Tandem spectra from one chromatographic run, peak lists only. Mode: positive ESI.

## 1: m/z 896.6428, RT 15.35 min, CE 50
• 514.264,86
• 524.257,80
• 660.131,88
• 767.451,93
• 829.401,100
• 837.257,88
• 891.956,97

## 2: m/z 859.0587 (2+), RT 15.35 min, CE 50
• 157.225,73
• 209.105,83
• 228.427,100
• 414.063,81
• 505.922,76
• 681.628,81

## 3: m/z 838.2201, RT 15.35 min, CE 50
• 110.071,100
• 120.081,40
• 129.102,49
• 218.085,33
• 273.292,42
• 364.305,36
• 387.473,34
• 533.361,42
• 797.299,39

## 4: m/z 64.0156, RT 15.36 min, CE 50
• 52.212,100

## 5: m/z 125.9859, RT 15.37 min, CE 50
• 46.370,55
• 60.763,48
• 65.682,57
• 81.408,52
• 84.553,53
• 84.960,77
• 108.044,100

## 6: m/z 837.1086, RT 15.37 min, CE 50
• 95.884,28
• 110.071,100
• 129.102,37
• 193.667,30

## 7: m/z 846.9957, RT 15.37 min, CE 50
• 767.447,90
• 844.234,100

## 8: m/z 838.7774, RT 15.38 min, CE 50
• 110.071,100
• 129.103,23
• 228.420,24

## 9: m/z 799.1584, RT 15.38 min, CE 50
• 767.440,90
• 768.437,78
• 797.487,100

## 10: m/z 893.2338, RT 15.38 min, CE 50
• 415.923,73
• 553.317,83
• 578.319,88
• 849.067,100
• 867.507,93

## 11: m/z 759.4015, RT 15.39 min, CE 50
• 604.735,100

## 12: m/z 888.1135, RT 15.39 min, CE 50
• 815.859,100

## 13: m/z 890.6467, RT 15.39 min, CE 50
• 445.207,24
• 467.190,26
• 524.249,29
• 553.310,46
• 637.333,28
• 654.358,94
• 655.364,31
• 656.367,28
• 749.442,29
• 767.440,100
• 768.448,33
• 772.428,26
• 820.482,28
• 866.515,36

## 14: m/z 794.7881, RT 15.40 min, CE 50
• 110.071,82
• 205.559,68
• 254.184,88
• 287.280,100
• 299.524,88

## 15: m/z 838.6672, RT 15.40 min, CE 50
• 110.071,100
• 113.899,29
• 120.081,55
• 129.103,36
• 143.185,32
• 325.988,28
• 357.073,32
• 598.961,34

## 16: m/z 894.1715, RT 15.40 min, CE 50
• 598.542,77
• 694.337,82
• 767.450,100
• 776.945,73
• 820.476,81

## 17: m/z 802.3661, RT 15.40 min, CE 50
• 472.825,100
• 488.898,91

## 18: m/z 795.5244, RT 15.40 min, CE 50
• 84.081,100
• 110.071,88
• 111.945,62
• 402.972,69
• 403.761,65

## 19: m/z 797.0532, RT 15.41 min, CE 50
• 400.165,19
• 445.216,24
• 467.189,30
• 538.229,24
• 553.310,37
• 654.356,100
• 655.362,32
• 693.390,24
• 749.445,24
• 767.441,67
• 768.445,50
• 772.421,26
• 772.923,22
• 795.421,25

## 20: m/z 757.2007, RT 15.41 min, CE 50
• 401.162,46
• 444.926,52
• 553.305,55
• 567.305,52
• 593.318,54
• 654.357,100
• 655.367,45
• 657.353,49

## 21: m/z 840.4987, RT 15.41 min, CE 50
• 467.190,52
• 524.256,39
• 654.356,79
• 655.365,40
• 767.441,100
• 821.461,50

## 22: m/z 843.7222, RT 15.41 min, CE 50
• 430.762,61
• 483.872,64
• 577.336,65
• 654.350,89
• 680.714,82
• 730.961,69
• 767.447,100

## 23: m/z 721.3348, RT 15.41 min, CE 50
• 896.030,77
• 980.010,100
• 1490.858,89

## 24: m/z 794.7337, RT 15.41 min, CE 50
• 84.081,100
• 93.997,63
• 94.019,59
• 110.071,72
• 655.410,67

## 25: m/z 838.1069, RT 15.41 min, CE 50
• 93.996,71
• 110.071,100
• 120.081,77
• 203.073,72
• 353.031,67
• 368.872,65
• 660.289,69

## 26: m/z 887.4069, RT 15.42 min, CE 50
• 110.071,100
• 120.081,59
• 182.959,47
• 359.124,50
• 369.360,61
• 372.184,55
• 376.913,64
• 550.264,57
• 551.282,51

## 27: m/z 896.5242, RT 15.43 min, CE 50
• 654.359,69
• 767.453,88
• 836.467,68
• 894.060,100

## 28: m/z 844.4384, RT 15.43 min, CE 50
• 525.268,63
• 553.305,65
• 654.350,100
• 767.447,78

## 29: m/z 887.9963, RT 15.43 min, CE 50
• 449.044,82
• 455.498,78
• 457.057,83
• 489.902,95
• 497.130,84
• 507.098,100
• 509.022,90
• 575.410,77
• 582.470,88
• 648.536,84
• 662.337,78
• 705.203,90
• 713.111,96
• 759.949,89

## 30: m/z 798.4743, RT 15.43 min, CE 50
• 701.113,100
• 772.414,100

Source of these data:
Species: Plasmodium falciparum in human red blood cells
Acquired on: Thermo Orbitrap Exploris 240
Treatment: vehicle (DMSO)
Strain: PfD7-GFP
Time: 8 h
Material: red blood cells
Health: infected
Sample: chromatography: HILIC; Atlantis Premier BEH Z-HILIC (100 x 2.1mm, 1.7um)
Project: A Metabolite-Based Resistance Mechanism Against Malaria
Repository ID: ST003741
